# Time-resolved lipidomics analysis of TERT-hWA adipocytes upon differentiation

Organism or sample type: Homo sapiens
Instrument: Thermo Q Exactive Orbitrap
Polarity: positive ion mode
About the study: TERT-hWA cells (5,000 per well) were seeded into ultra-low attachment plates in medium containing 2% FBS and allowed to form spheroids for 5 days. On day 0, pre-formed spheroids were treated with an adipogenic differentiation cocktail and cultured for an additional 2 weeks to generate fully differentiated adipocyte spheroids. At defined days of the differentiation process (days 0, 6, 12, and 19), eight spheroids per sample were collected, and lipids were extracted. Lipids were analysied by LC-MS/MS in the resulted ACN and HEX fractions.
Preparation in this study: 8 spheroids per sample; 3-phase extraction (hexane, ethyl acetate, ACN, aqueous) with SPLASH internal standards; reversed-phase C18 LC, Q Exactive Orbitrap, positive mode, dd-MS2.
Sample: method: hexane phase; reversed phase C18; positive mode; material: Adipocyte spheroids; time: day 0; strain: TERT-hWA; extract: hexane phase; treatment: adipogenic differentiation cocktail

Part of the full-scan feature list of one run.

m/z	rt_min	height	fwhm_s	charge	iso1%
885.791	24.15	8.3e4	13	-	-
274.171	24.15	6.8e4	82	-	-
309.284	24.19	5.1e4	72	-	-
276.262	24.19	5.1e4	27	-	-
606.788	24.19	4.7e4	48	-	-
326.254	24.23	5.6e4	45	-	-
413.323	24.23	4.8e4	29	-	-
507.860	24.23	4.5e4	27	-	-
420.969	24.28	8.2e4	573	-	-
386.233	24.28	6.0e4	53	-	-
415.317	24.28	5.4e4	24	-	-
538.146	24.28	5.4e4	45	-	-
359.859	24.28	5.3e4	45	-	-
334.332	24.28	4.8e4	32	-	-
906.825	24.32	7.4e4	90	-	-
562.521	24.32	5.4e4	93	-	-
585.477	24.32	4.5e4	21	-	-
257.175	24.37	4.3e4	13	-	-
316.212	24.41	5.9e4	152	-	-
364.175	24.41	4.5e4	32	-	-
489.877	24.45	5.3e4	32	-	-
439.873	24.45	5.2e4	29	-	-
672.527	24.45	5.0e4	42	-	-
391.258	24.50	5.7e4	88	-	-
820.779	24.50	5.2e4	74	-	-
300.217	24.50	5.2e4	37	-	-
371.101	24.50	4.8e4	34	-	-
631.810	24.50	4.8e4	32	-	-
1032.774	24.50	4.7e4	32	-	-
463.132	24.54	5.2e4	42	-	-
271.033	24.59	8.5e4	239	-	-
341.094	24.59	6.0e4	104	-	-
478.928	24.59	5.3e4	45	-	-
355.173	24.59	5.2e4	64	-	-
408.332	24.59	4.5e4	37	-	-
319.285	24.63	5.3e4	48	-	-
628.195	24.63	5.1e4	58	-	-
353.194	24.68	5.2e4	48	-	-
514.876	24.68	4.5e4	34	-	-
267.269	24.68	4.3e4	13	-	-
346.032	24.72	5.0e4	40	-	-
845.801	24.76	4.3e4	32	-	-
304.213	24.81	5.4e4	24	-	-
291.157	24.81	4.7e4	24	-	-
289.178	24.85	4.4e4	21	-	-
421.889	24.90	5.4e4	48	-	-
279.180	24.90	5.4e4	147	-	-
362.228	24.94	5.8e4	114	-	-
352.234	24.94	4.8e4	11	-	-
556.945	24.98	5.9e4	149	-	-
334.295	24.98	5.3e4	42	-	-
329.230	24.98	4.6e4	27	-	-
339.178	25.03	5.7e4	74	-	-
310.913	25.03	5.5e4	29	-	-
380.229	25.03	5.2e4	29	-	-
305.246	25.07	5.4e4	29	-	-
276.145	25.07	5.2e4	19	-	-
672.526	25.07	4.4e4	24	-	-
258.207	25.07	4.1e4	16	-	-
289.141	25.07	4.1e4	19	-	-
913.826	25.12	6.1e4	13	-	-
399.250	25.12	5.2e4	130	-	-
405.264	25.12	5.0e4	16	-	-
419.352	25.12	4.9e4	45	-	-
415.317	25.12	4.5e4	13	-	-
908.866	25.16	1.7e5	19	1	68
548.829	25.16	1.3e5	1291	-	-
387.136	25.16	5.0e4	154	-	-
326.254	25.16	4.6e4	13	-	-
272.259	25.25	6.0e4	74	-	-
886.768	25.25	5.6e4	66	-	-
394.302	25.25	4.7e4	19	-	-
538.146	25.29	5.8e4	45	-	-
538.801	25.29	5.8e4	74	-	-
346.032	25.29	5.5e4	27	-	-
300.217	25.29	5.4e4	35	-	-
628.194	25.29	5.1e4	77	-	-
585.450	25.29	5.0e4	16	-	-
344.035	25.29	4.5e4	21	-	-
409.373	25.34	9.0e4	768	-	-
267.269	25.34	4.8e4	19	-	-
341.267	25.34	4.8e4	32	-	-
367.210	25.34	4.7e4	27	-	-
334.332	25.38	5.3e4	45	-	-
257.175	25.38	5.2e4	58	-	-
489.877	25.38	4.9e4	29	-	-
291.157	25.43	5.4e4	51	-	-
456.231	25.47	6.4e4	93	-	-
439.872	25.47	5.6e4	93	-	-
498.401	25.52	4.4e4	27	-	-
465.378	25.56	1.0e5	587	-	-
284.332	25.56	5.7e4	112	-	-
606.788	25.56	5.2e4	45	-	-
405.264	25.65	5.5e4	16	-	-
670.838	25.65	5.5e4	50	-	-
631.810	25.65	4.6e4	29	-	-
279.121	25.74	6.5e4	181	-	-
279.180	25.74	6.2e4	48	-	-
307.152	25.74	5.5e4	21	-	-
556.945	25.78	5.1e4	21	-	-
